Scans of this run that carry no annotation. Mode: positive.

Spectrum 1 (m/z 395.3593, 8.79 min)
        mass    Abundance
     91.0549          182
    105.0672          341
    127.0226          219
    127.0446          219
    139.1061          182
    163.1517          188
    179.1621          191
    239.1732          174
    295.2231          205
    337.1058          211
    379.2479          188
    393.2751          228
    393.3347          609
    395.3641          999

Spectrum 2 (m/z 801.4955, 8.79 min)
        mass    Abundance
    217.0122          107
    219.0267          104
    235.0205           93
    237.0340          132
    263.0113          187
    265.0287          114
    309.0247          180
    353.0101          100
    355.0278          999
    356.0355          129
    541.2162          124
    597.2839          345
    727.4272          224
    728.4338          129

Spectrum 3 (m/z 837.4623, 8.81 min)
        mass    Abundance
    283.2588           88
    321.1415           42
    365.1918           59
    635.3502           47
    651.2231           50
    707.3162           43
    725.3521           59
    781.3542           55
    781.4116           86
    782.4112           55
    807.9996           47
    835.4578          100
    835.4917          119
    837.4532          999

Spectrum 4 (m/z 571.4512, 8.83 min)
        mass    Abundance
    157.0953          476
    225.1078          350
    317.1675          369
    353.2767          430
    355.2389          882
    355.2831          999
    381.2863          710
    383.3231          341
    384.3335          383
    411.3477          527
    437.3648          546
    438.3749          383
    454.3438          350
    535.4398          462

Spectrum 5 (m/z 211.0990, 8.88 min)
        mass    Abundance
    105.0365          230
    149.0548          999
    193.1127           91

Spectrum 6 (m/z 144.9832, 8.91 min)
        mass    Abundance
    121.9551          193
    121.9722          205
    122.1189           97
    123.9755           44
    144.9811          999

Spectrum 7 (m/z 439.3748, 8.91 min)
        mass    Abundance
     95.0629          141
    163.1125          161
    172.1320          138
    177.1045          141
    181.1945          171
    185.0813          118
    239.2547          166
    253.2749          135
    284.1794          118
    295.1424          130
    421.3449          168
    423.3029          125
    437.4315          125
    439.3719          999

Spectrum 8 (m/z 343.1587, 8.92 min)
        mass    Abundance
     89.0515          102
    105.0348          229
    125.0962           86
    163.0466           82
    163.0727          716
    164.0752          170
    173.1178           82
    187.1216           76
    245.1991          100
    251.1771           86
    323.2244           94
    340.2933           98
    341.2527           76
    341.3559          999

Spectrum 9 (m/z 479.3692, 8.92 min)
        mass    Abundance
    107.0890          105
    109.1026          130
    139.1151           85
    161.0938          132
    177.1289           83
    193.1181          107
    299.7543          105
    304.2346          148
    461.3983           96
    463.2568          130
    476.4042           90
    477.3539           83
    477.3875           81
    479.3707          999

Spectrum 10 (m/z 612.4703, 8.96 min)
        mass    Abundance
     95.0386          115
    156.1031          198
    174.1207          168
    212.1590          109
    221.1500          123
    257.1994          107
    351.1060          110
    411.3219          226
    411.3457          121
    412.3083          999
    413.3138          375
    439.3664          433
    439.3850          406
    440.3816          218

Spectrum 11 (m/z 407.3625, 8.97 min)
        mass    Abundance
    121.1046          418
    147.1148          179
    161.1098          449
    165.0380          192
    174.1035          179
    189.1638          198
    196.1456          232
    203.1672          207
    207.1499          220
    217.1990          254
    228.1966          217
    313.2577          182
    405.3510          192
    407.3574          999

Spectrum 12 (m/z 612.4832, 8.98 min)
        mass    Abundance
     93.0691          172
    109.1067          170
    128.0981          159
    156.0965          153
    174.1167          136
    356.2332          232
    412.3097          999
    413.3117          310
    439.3372          149
    439.3608          170
    439.3867          235
    440.2121          144
    440.3780          196
    441.3470          140

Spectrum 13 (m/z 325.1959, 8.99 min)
        mass    Abundance
    161.1424          103
    175.9874           74
    182.1089           90
    231.1262           60
    262.0242           24
    267.1495          109
    268.1495           76
    269.1276          181
    325.1978          999

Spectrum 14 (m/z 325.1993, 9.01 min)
        mass    Abundance
     98.9876          619
    121.0987          731
    191.1472          788
    201.1182          563
    211.0575          521
    213.0550          956
    227.1954          521
    242.1398          858
    267.1493          788
    305.2239          746
    307.2277          633
    323.1158          464
    323.1501          999
    323.2000          872

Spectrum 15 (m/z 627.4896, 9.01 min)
        mass    Abundance
    107.0885          105
    170.1209          999
    198.1547          162
    369.2727          167
    370.2602          123
    399.2985          108
    411.3305          132
    411.3675          210
    426.3223          292
    427.2428          126
    439.3736          401
    440.3824          261
    454.3495          237
    482.3686          152

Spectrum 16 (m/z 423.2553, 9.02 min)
        mass    Abundance
    138.1259          241
    180.9405          505
    180.9852          999
    199.0044          443
    205.1939          216
    217.1592          249
    217.1985          190
    229.1929          205
    235.2477          252
    237.0073          212
    238.0557          220
    293.1172          373
    365.2993          205
    367.1726          300

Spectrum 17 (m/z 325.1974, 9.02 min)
        mass    Abundance
    136.9788           76
    171.1351           87
    184.1811           61
    207.1406           76
    249.1199           71
    269.1582           18
    270.1698           38
    307.2467           63
    325.1989          999

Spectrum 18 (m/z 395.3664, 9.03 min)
        mass    Abundance
     86.0971          160
     95.0870          139
    105.0766          128
    137.0913          120
    137.1398          120
    145.0917          128
    159.1151          139
    203.1870          115
    213.1617          155
    287.2685          133
    377.3601          131
    393.2719          157
    393.3562          142
    395.3702          999

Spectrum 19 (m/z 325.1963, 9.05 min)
        mass    Abundance
    143.0905          107
    155.1077           95
    155.1847          186
    167.0832          148
    167.1626          172
    181.1361          157
    243.2052          129
    249.1858           88
    284.9028           88
    289.1879           93
    309.2220          145
    323.1909           67
    325.2006          999

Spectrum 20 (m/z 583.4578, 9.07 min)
        mass    Abundance
    132.0899           58
    137.0999           62
    141.0578           60
    201.1467           57
    227.1880           63
    261.1510           63
    271.2197           71
    396.3726           64
    411.3446          150
    421.2855           57
    468.4225           78
    535.5096           57
    581.4214           97
    583.4557          999

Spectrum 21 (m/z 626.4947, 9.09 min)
        mass    Abundance
    153.0869          187
    163.0782          130
    170.1203          779
    183.1778          189
    185.0300          182
    188.1208          142
    227.1225          170
    244.1520          199
    257.2068          242
    397.2948          131
    426.3207          999
    427.3173          435
    439.3828          741
    623.4344          138

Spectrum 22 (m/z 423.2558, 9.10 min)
        mass    Abundance
    125.0318          153
    160.1143          134
    180.9892          999
    181.9870          150
    189.1236          161
    237.0554          247
    243.2094          137
    247.2183          148
    278.2053          153
    311.1337          215
    349.1885          223
    350.1923          172
    367.1766          266
    423.2508          298

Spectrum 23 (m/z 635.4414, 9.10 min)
        mass    Abundance
    111.0943          610
    124.0848          527
    151.0880          740
    183.1679          768
    325.1330          481
    415.2982          657
    435.2312          952
    435.2715          823
    439.3697          768
    441.3850          573
    615.4996          694
    633.3381          684
    633.3992          999
    633.4626          768

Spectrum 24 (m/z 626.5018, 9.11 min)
        mass    Abundance
    117.0649          171
    170.0829          192
    170.1147          999
    244.1409          176
    325.1928          178
    370.2570          304
    411.3369          229
    426.1762          187
    426.3040          688
    427.3263          379
    439.3651          363
    454.3411          316
    623.4476          276
    623.5057          337

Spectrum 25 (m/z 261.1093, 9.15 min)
        mass    Abundance
    152.9379          428
    201.0790          999

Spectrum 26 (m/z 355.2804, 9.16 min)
        mass    Abundance
    257.2083           53
    259.1985           98
    279.1584           82
    296.2615          192
    317.1934          176
    353.2663          209
    353.3282          123
    353.3626          274
    355.2773          999

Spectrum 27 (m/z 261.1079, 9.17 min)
        mass    Abundance
    147.1184          999

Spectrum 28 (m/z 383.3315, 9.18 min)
        mass    Abundance
    121.0921           79
    135.1194           60
    155.0888           89
    175.1005          117
    175.1409           83
    188.1390           89
    201.1266           89
    201.1631           83
    247.2142           91
    247.2456          404
    248.2335           73
    367.2119           46
    381.0958           86
    383.3313          999

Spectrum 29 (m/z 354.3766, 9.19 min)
        mass    Abundance
    102.0887           36
    111.0465           61
    123.1216           43
    125.1372           44
    139.1138           61
    177.1524           24
    194.1011           22
    300.2647           38
    354.3757          999

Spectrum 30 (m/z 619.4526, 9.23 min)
        mass    Abundance
     97.0913          109
    113.0505          111
    128.1186          121
    211.0960          107
    237.1480          299
    239.1597          107
    294.2570          102
    357.2415           97
    362.2533          109
    383.2926          102
    396.3833          116
    421.3012          159
    617.5090          206
    619.4514          999

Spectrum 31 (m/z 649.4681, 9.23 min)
        mass    Abundance
    101.0641          159
    109.1038          132
    210.1043          138
    211.0633          100
    228.1826          106
    277.1775          147
    310.3124          136
    337.0049          108
    337.0981          999
    338.0927          206
    646.4283          106
    646.4798          147
    646.6843          150
    649.4742          761

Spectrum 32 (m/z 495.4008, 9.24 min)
        mass    Abundance
    111.0816          118
    202.1362          133
    262.8418           92
    265.1821          159
    325.3352          118
    361.3687           70
    475.2934           70
    476.4277          109
    480.4262           97
    490.7933          135
    492.3734          113
    493.3529          106
    493.4222          159
    495.4007          999

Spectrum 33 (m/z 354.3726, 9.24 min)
        mass    Abundance
    226.0684          607
    293.1989          764
    334.2523          999
    338.2802          999

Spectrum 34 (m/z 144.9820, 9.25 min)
        mass    Abundance
    121.9197          118
    121.9672          889
    127.1145          139
    144.9856          999

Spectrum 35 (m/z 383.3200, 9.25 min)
        mass    Abundance
     85.0808          780
     97.0968          999
    129.0542          646
    158.0737          354
    160.1263          707
    175.1112          402
    187.1121          512
    215.1326          670
    237.2540          573
    260.2263          682
    323.2668          573
    381.1403          780
    381.2820          427
    381.3113          841

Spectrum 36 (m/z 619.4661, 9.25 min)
        mass    Abundance
     99.0298          489
    129.0915          503
    165.1611          435
    215.1863          455
    265.1885          448
    315.2127          489
    383.3231          999
    384.3223          530
    393.9936          503
    395.3559          448
    437.3621          462
    475.3404          435
    617.4405          639
    617.5025          618

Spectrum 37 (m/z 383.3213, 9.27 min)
        mass    Abundance
     95.0894          193
    109.0998          143
    147.0717          171
    163.1246          119
    201.1396          162
    203.1052          100
    241.1663          107
    242.2113          157
    247.2476          124
    326.3493          105
    381.2313           74
    381.2835           74
    381.3112           81
    383.3256          999

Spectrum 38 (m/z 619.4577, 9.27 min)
        mass    Abundance
    123.1232           59
    171.1438          104
    237.1448          185
    265.1746           63
    293.2047           74
    309.1781           65
    383.3266          105
    395.3745           85
    396.3622           65
    420.2669           70
    475.3445           78
    476.3634           59
    617.5099          128
    619.4581          999

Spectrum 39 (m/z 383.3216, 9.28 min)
        mass    Abundance
     82.0809          169
     85.0661          140
     95.0752          143
    114.0907          109
    139.1113          181
    159.1169          114
    182.0679          143
    191.1787          126
    197.1163          111
    205.1897           80
    261.1197          102
    315.1009           82
    381.3332          116
    383.3268          999

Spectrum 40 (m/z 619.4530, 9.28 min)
        mass    Abundance
     95.0845           67
    102.0642           69
    183.1667           78
    183.2148           89
    195.1126           69
    237.1464          385
    261.2548           66
    284.2462           71
    405.2989           66
    454.9826           85
    475.3043          153
    578.4042           75
    617.4942          122
    619.4589          999

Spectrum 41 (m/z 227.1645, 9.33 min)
        mass    Abundance
    101.0470           34
    109.1032          133
    125.0984          116
    127.1130          409
    151.1197          193
    153.0682          125
    168.0800          102
    181.0935          133
    191.1343          102
    193.1255          142
    209.1285          227
    209.1541          482
    210.1711           94
    227.1615          999

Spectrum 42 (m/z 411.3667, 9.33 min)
        mass    Abundance
    129.0687          212
    137.1344          192
    147.0834          198
    147.1162          178
    158.0634          240
    159.1208          171
    199.1608          250
    203.1327          168
    207.2165          175
    217.1839          178
    393.3785          188
    409.3180          250
    409.3541          496
    411.3619          999

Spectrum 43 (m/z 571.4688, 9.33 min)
        mass    Abundance
     99.0841           91
    139.1156           79
    169.0439           94
    173.1355           79
    178.1654           74
    180.1513           73
    237.1344           77
    246.1072           93
    325.2693           86
    385.3480          143
    411.3626          999
    412.1625           84
    412.3680          443
    413.3428          133

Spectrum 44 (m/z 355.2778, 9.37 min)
        mass    Abundance
    177.1333           33
    235.1445          137
    329.1963           71
    335.2581          101
    351.0215           52
    353.2802           79
    355.2767          999

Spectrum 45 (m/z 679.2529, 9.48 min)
        mass    Abundance
    105.0708          130
    137.0924          110
    283.1956          105
    283.2714          224
    337.0623          200
    337.1020          386
    338.1075          134
    349.2872          101
    365.1347          999
    366.1349          351
    367.1507           97
    493.3117          101
    676.5273          110
    677.5264          246

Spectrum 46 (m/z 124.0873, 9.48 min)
        mass    Abundance
    124.0472           33
    124.0874          999

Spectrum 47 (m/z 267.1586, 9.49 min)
        mass    Abundance
    151.1177          704
    209.1270          754
    249.1581          868
    250.1255          999
    255.2867          295
    265.2422          344

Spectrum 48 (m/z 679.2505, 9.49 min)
        mass    Abundance
    210.0953          129
    283.2606          247
    337.0994          999
    338.0882          107
    338.1138          176
    365.0500          120
    365.1363          986
    366.1047          173
    366.1406          182
    439.3229          109
    676.5046          408
    677.3009          140
    677.4291          114
    677.5298          177

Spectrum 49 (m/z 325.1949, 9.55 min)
        mass    Abundance
    114.9627          111
    165.0959          178
    269.1335          166
    277.1795          138
    321.8250           58
    325.1991          999

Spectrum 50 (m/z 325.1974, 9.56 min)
        mass    Abundance
    137.0034          711
    186.9829          863
    203.8513          389
    207.1438          999
    209.1515          813
    251.1860          372
    263.1235          897
    309.1850          440
    323.2125          745

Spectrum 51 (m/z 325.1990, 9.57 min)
        mass    Abundance
    175.1125           75
    233.0420           80
    287.2028           90
    291.2017          218
    325.1954          999

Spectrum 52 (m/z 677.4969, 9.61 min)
        mass    Abundance
     76.9913           88
    173.0629           88
    211.0808           85
    283.2610          266
    284.2577          101
    337.1070          387
    338.1130          142
    365.0612          225
    365.0855          211
    365.1348          999
    366.1332          139
    467.4024          130
    477.3177           84
    677.4963          513

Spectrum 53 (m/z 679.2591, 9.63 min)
        mass    Abundance
    211.0903           81
    226.1802           83
    283.2535          144
    337.1005          606
    364.9589           75
    365.0817          250
    365.1318          999
    366.1391          249
    379.2336          122
    399.2526           97
    467.4113          112
    676.4967           84
    677.4391          243
    677.4909          579

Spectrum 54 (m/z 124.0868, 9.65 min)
        mass    Abundance
    123.0910           28
    124.0442           41
    124.0869          999

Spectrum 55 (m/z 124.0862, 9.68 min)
        mass    Abundance
    123.0960           75
    124.0482          148
    124.0868          999

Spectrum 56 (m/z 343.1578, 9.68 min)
        mass    Abundance
    105.0308          105
    163.0374          102
    163.0768          999
    164.0725           44
    165.0638           50
    323.2025           79
    341.2362           37
    341.2675           57

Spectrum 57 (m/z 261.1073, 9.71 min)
        mass    Abundance
    248.6284           78
    261.1107          999

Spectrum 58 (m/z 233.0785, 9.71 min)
        mass    Abundance
    167.0673           44
    233.0766          999

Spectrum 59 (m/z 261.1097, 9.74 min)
        mass    Abundance
    224.1923           41
    261.1085          999

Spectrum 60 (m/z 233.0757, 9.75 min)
        mass    Abundance
    232.1271          158
    232.9569          102
    233.0241           51
    233.0750          999
    233.1157          165

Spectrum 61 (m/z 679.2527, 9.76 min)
        mass    Abundance
    209.1434           57
    248.2034           54
    282.2031           47
    283.2750           99
    312.1045           50
    337.0995          335
    338.1141          100
    365.0573           52
    365.0885          100
    365.1339          999
    366.0534           65
    366.1399          242
    424.2680           46
    663.3996           53

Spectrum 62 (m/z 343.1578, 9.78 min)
        mass    Abundance
    105.0350          338
    163.0723          999
    188.1069           56
    272.2581           56
    293.0228          133
    341.0498           53

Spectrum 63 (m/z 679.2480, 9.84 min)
        mass    Abundance
    257.2129           32
    336.9794           30
    337.1053          497
    338.1094          113
    365.1324          999
    366.1402          179
    367.1340           36
    676.5090           40
    677.4859           33
    677.5289           30

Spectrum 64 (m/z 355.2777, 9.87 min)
        mass    Abundance
    128.0951          322
    222.0591          474
    247.2590          999
    260.0153          813
    353.2173          610

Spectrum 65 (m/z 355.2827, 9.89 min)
        mass    Abundance
    279.2057           86
    279.2326           64
    285.0667           50
    309.2587          110
    311.2080           57
    313.2935           89
    319.1435          113
    337.2390           46
    353.1896           69
    353.3588           79
    355.2798          999

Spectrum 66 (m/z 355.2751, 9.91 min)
        mass    Abundance
    141.0972          770
    213.0426          638
    217.0695          999
    226.9580          868
    257.0729          622
    279.2136          704
    285.0698          819
    337.2042          704
    353.2097          737
    353.2560          197

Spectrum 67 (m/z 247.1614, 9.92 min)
        mass    Abundance
     80.9431          105
    124.0868          999
    125.0679           98
    125.0943          175
    148.0828           94
    165.1057          150
    189.0941          145
    191.0716          107
    200.9847          120
    206.1407          173
    207.1267           86
    228.2035           86
    232.1402           88
    247.1627          691

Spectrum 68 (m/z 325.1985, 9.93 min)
        mass    Abundance
    303.2425          655
    312.1449          688
    323.1621          999

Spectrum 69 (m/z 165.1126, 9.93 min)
        mass    Abundance
    107.0602           92
    124.0529           64
    124.0911          180
    138.0947           76
    148.0874          235
    149.0887           52
    165.1158          999

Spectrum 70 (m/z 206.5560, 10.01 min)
        mass    Abundance
     81.0234           74
    105.0344          999
    125.0960           66
    125.9858           93
    143.9672           72
    143.9859           66
    144.0039           66
    150.9632           78
    162.0054          163
    173.9761           66
    182.9737           57
    185.0257           60
    191.0207           61
    200.9787           84

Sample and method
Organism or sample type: Homo sapiens
Acquired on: maXis
Run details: extract: 80% methanol; clinical group: deceased; material: skin swab; method: reverse phase C18, positive ESI, maXis II; treatment: decomposition of donor body outdoors
Study: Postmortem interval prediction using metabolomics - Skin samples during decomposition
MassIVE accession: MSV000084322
